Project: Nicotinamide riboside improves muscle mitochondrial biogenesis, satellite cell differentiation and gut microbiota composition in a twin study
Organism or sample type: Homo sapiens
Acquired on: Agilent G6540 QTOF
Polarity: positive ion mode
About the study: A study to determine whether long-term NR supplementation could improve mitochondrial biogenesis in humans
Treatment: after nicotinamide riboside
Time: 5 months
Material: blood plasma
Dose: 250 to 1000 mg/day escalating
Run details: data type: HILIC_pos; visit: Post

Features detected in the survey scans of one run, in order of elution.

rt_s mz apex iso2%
199 1090.967 4.4e2 -
199 1176.427 4.2e2 -
199 1340.359 3.7e2 -
199 1388.317 3.7e2 -
200 503.332 2.2e3 -
200 1468.299 1.7e3 -
200 1218.413 1.3e3 -
200 489.316 1.1e3 -
200 591.384 9.0e2 -
200 561.376 7.9e2 -
200 294.844 7.9e2 -
200 1426.313 7.6e2 56
200 543.733 7.1e2 -
200 1556.256 5.8e2 -
200 1174.934 4.6e2 -
200 1471.291 4.0e2 -
200 603.516 3.8e2 -
200 1052.486 3.7e2 -
201 1130.455 2.0e3 -
201 376.806 1.5e3 -
201 1386.333 1.3e3 -
201 547.359 1.3e3 27
201 1217.414 8.8e2 -
201 798.606 8.3e2 -
201 1341.354 7.5e2 76
201 968.530 4.4e2 -
201 1426.820 4.3e2 -
201 1131.955 3.8e2 -
201 1214.415 2.0e3 -
201 1552.259 1.4e3 -
201 546.727 9.7e2 -
201 882.567 8.5e2 -
201 1258.391 8.2e2 -
201 1467.295 6.2e2 -
202 1050.492 1.3e3 -
202 429.296 1.1e3 -
202 1301.371 9.3e2 -
202 1550.258 8.7e2 -
202 533.344 8.3e2 -
202 965.529 7.2e2 -
202 922.548 6.2e2 -
202 1260.392 4.2e2 -
202 1219.412 4.0e2 -
203 459.306 2.1e3 -
203 371.254 1.7e3 -
203 196.073 1.7e3 -
203 714.643 6.7e2 -
203 635.408 6.3e2 -
203 504.339 5.7e2 -
203 621.396 4.9e2 -
203 156.042 1.7e3 -
203 265.131 4.3e2 -
203 277.104 3.8e2 -
204 189.052 8.9e2 -
204 577.369 5.6e2 -
204 534.345 4.2e2 -
204 556.489 6.5e2 -
204 234.221 4.6e2 -
205 158.118 2.1e3 -
205 838.640 1.7e3 -
205 861.569 1.6e3 -
205 817.714 1.5e3 -
205 836.646 1.4e3 -
205 880.500 1.4e3 -
205 1004.080 1.4e3 -
205 857.576 1.3e3 -
205 985.148 1.0e3 -
205 882.501 1.0e3 -
205 863.566 9.9e2 -
205 922.358 9.5e2 -
205 901.430 8.8e2 -
205 878.504 8.3e2 -
205 834.648 7.3e2 -
205 920.362 6.6e2 -
205 628.501 6.3e2 -
205 746.316 5.3e2 -
205 928.346 5.2e2 -
205 513.418 4.8e2 -
205 858.207 4.8e2 -
205 897.432 4.5e2 -
205 316.320 4.5e2 -
205 195.184 4.4e2 -
205 1233.870 3.9e2 -
206 1006.078 2.0e3 -
206 1010.074 1.7e3 -
206 840.642 1.7e3 -
206 226.159 1.3e3 -
206 570.455 1.3e3 -
206 166.086 1.2e3 -
206 1012.069 1.1e3 -
206 842.635 1.1e3 -
206 636.413 1.1e3 -
206 710.348 1.0e3 -
206 786.280 1.0e3 -
206 364.340 9.9e2 -
206 55.989 9.8e2 -
206 151.096 9.5e2 -
206 987.144 9.1e2 -
206 903.428 9.0e2 -
206 884.496 8.7e2 -
